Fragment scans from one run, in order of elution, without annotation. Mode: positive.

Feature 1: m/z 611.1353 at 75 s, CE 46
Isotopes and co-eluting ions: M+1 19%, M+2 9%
175.033 (2)
283.068 (100)
284.073 (2)
285.065 (2)
291.068 (1)

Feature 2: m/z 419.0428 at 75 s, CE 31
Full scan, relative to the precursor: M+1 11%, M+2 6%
149.014 (2)
175.034 (3)
189.058 (5)
191.035 (2)
214.006 (3)
216.920 (3)
239.037 (1)
249.061 (3)
250.060 (3)
261.088 (2)
262.090 (5)
263.094 (1)
283.069 (100)
284.071 (15)
291.068 (1)
297.119 (1)
301.038 (2)
306.020 (1)
342.137 (1)
417.249 (2)

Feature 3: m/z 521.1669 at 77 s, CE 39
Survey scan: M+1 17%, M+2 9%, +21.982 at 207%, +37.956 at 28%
239.042 (2)
261.088 (8)
283.069 (100)
284.070 (8)

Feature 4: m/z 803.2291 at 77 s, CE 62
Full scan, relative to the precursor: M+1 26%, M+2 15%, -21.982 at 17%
283.067 (100)
283.324 (1)
284.061 (2)
284.792 (1)
299.042 (1)
301.044 (3)
473.067 (2)
565.125 (2)

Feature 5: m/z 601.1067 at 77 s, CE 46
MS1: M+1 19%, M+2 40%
152.957 (2)
176.066 (1)
276.090 (1)
283.069 (100)
284.070 (2)

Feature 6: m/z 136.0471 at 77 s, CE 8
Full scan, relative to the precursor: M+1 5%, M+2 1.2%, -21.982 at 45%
119.048 (2)
136.047 (100)

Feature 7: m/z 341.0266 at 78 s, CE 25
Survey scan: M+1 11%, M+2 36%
239.041 (1)
283.069 (100)
284.071 (5)
285.063 (1)

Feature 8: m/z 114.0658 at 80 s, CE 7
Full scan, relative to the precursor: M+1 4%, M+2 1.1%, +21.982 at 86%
114.038 (2)
114.066 (100)
114.107 (2)
114.126 (1)

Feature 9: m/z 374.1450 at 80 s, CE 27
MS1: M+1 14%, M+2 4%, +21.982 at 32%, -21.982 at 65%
132.076 (3)
136.045 (4)
143.117 (2)
149.071 (1)
157.132 (9)
174.017 (2)
176.039 (1)
259.067 (1)
261.087 (100)
262.090 (7)
263.083 (1)

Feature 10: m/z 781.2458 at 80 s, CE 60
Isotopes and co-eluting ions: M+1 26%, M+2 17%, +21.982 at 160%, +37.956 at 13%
162.054 (3)
165.016 (4)
191.039 (2)
219.054 (3)
261.093 (2)
277.058 (4)
283.068 (100)
283.189 (2)
283.271 (1)
284.073 (13)
299.042 (5)
299.144 (1)
341.963 (2)
357.997 (2)
425.009 (2)
438.039 (2)
440.963 (2)
452.110 (2)
543.150 (4)
543.499 (2)
567.142 (1)

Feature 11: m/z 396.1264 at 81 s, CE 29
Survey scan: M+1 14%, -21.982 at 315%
110.071 (18)
120.080 (2)
127.049 (7)
136.046 (4)
151.060 (3)
156.077 (9)
157.079 (2)
157.166 (2)
159.113 (2)
160.034 (2)
162.045 (3)
175.033 (4)
176.061 (4)
194.957 (2)
203.993 (2)
220.081 (2)
234.980 (3)
261.087 (4)
265.019 (5)
277.053 (14)
278.061 (2)
279.046 (7)
281.045 (3)
283.068 (100)
284.071 (24)
286.818 (2)
299.042 (2)
361.060 (3)

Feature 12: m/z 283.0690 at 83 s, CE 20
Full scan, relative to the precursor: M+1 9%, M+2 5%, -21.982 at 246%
100.077 (1)
113.020 (1)
150.076 (6)
151.078 (1)
152.960 (2)
157.131 (1)
200.072 (1)
239.041 (1)
283.068 (100)

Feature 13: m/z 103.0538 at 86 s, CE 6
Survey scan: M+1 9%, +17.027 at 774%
102.045 (3)
103.054 (100)

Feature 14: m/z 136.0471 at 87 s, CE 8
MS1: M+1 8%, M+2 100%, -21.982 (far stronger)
116.995 (7)
120.963 (12)
123.071 (11)
136.047 (100)

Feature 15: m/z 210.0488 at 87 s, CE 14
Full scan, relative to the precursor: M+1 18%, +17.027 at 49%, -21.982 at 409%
146.059 (5)
151.036 (6)
151.062 (1)
154.016 (2)
166.082 (2)
174.057 (1)
193.061 (4)
210.048 (100)

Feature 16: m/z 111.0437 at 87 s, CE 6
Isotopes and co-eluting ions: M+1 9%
110.070 (5)
111.044 (100)
111.080 (2)
111.108 (1)

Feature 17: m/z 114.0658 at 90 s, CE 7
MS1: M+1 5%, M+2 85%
114.033 (2)
114.065 (100)
114.126 (1)

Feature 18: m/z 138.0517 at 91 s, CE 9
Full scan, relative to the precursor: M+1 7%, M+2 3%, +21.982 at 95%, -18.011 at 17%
102.017 (18)
120.045 (37)
120.961 (35)
121.039 (51)
123.069 (7)
138.054 (100)

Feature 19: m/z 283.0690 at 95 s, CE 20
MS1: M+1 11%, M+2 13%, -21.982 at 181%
105.034 (1)
119.069 (1)
122.096 (4)
150.076 (30)
151.079 (4)
152.957 (1)
153.039 (3)
164.920 (3)
180.002 (1)
188.057 (3)
209.098 (1)
212.039 (1)
220.106 (1)
222.075 (4)
223.968 (1)
224.025 (8)
239.041 (4)
267.126 (3)
283.068 (100)

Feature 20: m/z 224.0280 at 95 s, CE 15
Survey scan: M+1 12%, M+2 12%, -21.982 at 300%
107.907 (12)
108.043 (22)
111.040 (12)
114.066 (11)
120.079 (100)
121.047 (17)
121.082 (13)
123.056 (13)
126.055 (9)
127.022 (7)
132.911 (8)
136.074 (7)
139.006 (18)
149.061 (12)
150.032 (5)
151.008 (8)
152.035 (6)
153.040 (23)
153.089 (19)
164.917 (14)
166.085 (20)
167.074 (11)
180.034 (7)
181.984 (11)
194.075 (9)
205.064 (9)
206.073 (9)
224.027 (75)

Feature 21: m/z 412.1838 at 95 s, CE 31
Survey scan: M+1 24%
120.080 (100)
121.084 (3)
129.069 (2)
131.047 (3)
146.058 (4)
149.059 (2)
150.062 (3)
159.093 (5)
164.921 (4)
166.083 (21)
167.184 (2)
170.055 (3)
175.117 (5)
183.091 (2)
187.083 (2)
188.069 (16)
189.071 (2)
192.080 (3)
201.099 (18)
202.102 (2)
224.025 (5)
230.076 (2)
231.112 (3)
239.111 (3)
239.133 (2)
278.085 (4)
291.069 (8)
301.028 (6)

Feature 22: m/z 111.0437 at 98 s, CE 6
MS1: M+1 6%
110.073 (1)
111.044 (100)
111.080 (6)
111.092 (4)

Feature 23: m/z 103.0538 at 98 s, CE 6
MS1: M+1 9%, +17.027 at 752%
102.045 (10)
102.090 (3)
102.126 (8)
103.054 (100)

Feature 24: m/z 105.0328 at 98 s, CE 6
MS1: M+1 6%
104.106 (2)
105.033 (100)
105.060 (6)
105.411 (1)

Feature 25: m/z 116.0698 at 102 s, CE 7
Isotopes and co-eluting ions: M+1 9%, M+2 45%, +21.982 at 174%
107.040 (7)
116.069 (100)

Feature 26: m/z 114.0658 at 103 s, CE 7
113.060 (7)
114.002 (2)
114.065 (100)
114.092 (5)

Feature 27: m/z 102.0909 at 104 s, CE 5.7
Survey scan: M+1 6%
102.051 (9)
102.091 (100)
102.129 (9)

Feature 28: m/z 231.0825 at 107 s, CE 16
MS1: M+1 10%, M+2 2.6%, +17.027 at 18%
106.986 (1)
112.071 (1)
113.071 (4)
115.005 (5)
116.994 (7)
121.943 (2)
126.091 (1)
127.031 (14)
142.052 (2)
153.110 (3)
160.077 (3)
170.055 (8)
172.988 (1)
173.080 (2)
175.037 (2)
186.103 (4)
189.104 (2)
189.120 (4)
212.090 (3)
214.118 (2)
231.083 (100)

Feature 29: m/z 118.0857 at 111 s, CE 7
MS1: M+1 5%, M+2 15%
103.053 (1)
118.086 (100)

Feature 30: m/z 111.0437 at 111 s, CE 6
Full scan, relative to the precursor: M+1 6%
110.059 (2)
110.641 (2)
111.044 (100)
111.081 (6)

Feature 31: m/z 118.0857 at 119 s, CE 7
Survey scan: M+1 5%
118.086 (100)
118.126 (4)
118.144 (3)

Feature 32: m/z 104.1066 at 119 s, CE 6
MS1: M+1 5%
104.107 (100)

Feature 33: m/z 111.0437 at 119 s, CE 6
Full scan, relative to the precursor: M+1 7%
111.043 (100)
111.080 (6)

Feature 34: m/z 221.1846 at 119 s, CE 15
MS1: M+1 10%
104.107 (100)
105.110 (4)

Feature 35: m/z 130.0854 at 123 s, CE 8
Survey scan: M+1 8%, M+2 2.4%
103.053 (1)
130.085 (100)

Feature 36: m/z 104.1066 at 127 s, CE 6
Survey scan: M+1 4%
104.107 (100)
104.161 (1)

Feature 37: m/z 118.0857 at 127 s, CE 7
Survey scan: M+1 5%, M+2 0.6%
118.086 (100)
118.126 (1)

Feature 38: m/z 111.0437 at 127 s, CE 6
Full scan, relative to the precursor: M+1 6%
111.044 (100)
111.082 (3)

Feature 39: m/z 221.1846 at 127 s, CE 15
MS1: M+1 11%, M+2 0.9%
104.106 (100)
105.107 (2)
122.019 (1)

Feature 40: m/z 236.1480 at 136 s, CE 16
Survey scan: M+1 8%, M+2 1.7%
101.059 (5)
102.091 (5)
103.036 (4)
103.095 (2)
105.053 (3)
116.993 (1)
117.987 (1)
118.001 (1)
118.085 (4)
118.992 (1)
121.051 (2)
128.092 (1)
131.071 (1)
132.988 (1)
135.044 (1)
141.048 (2)
144.040 (1)
145.097 (1)
159.069 (1)
160.131 (3)
175.037 (2)
177.031 (5)
179.090 (2)
190.086 (1)
195.089 (2)
219.167 (1)
220.998 (1)
236.148 (100)

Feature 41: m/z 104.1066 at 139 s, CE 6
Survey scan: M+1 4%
104.107 (100)

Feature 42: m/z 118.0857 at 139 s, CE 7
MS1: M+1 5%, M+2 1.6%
103.054 (1)
118.086 (100)

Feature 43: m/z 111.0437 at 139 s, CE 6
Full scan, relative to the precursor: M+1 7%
110.070 (3)
110.919 (2)
111.044 (100)
111.080 (4)
111.092 (3)

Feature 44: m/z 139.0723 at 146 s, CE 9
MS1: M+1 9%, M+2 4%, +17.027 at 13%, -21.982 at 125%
109.075 (16)
110.073 (56)
110.096 (51)
111.043 (69)
112.074 (20)
120.043 (100)
121.040 (43)
121.111 (7)
122.057 (8)
123.040 (27)

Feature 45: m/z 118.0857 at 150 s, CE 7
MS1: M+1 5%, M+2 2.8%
117.057 (1)
118.085 (100)

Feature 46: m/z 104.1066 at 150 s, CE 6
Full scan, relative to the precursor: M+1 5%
103.054 (1)
104.106 (100)

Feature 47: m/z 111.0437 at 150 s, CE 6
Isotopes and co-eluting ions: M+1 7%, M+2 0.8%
111.044 (100)
111.079 (8)

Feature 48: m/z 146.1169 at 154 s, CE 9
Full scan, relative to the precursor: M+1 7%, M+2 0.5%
146.080 (8)
146.117 (100)
146.178 (1)

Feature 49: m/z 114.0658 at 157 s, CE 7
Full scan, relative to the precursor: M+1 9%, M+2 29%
113.060 (1)
113.106 (26)
113.962 (1)
114.066 (100)
114.091 (37)
114.128 (29)

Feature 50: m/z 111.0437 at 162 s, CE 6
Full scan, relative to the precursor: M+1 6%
110.011 (1)
111.043 (100)
111.078 (4)
111.118 (1)

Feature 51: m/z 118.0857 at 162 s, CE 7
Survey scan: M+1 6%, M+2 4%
117.055 (5)
117.068 (3)
118.064 (3)
118.085 (100)

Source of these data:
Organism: Homo sapiens
Instrument: Agilent 6550 QTOF
Clinical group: unexplained infertility
Method: RPLC positive mode
Material: follicular fluid
Sample: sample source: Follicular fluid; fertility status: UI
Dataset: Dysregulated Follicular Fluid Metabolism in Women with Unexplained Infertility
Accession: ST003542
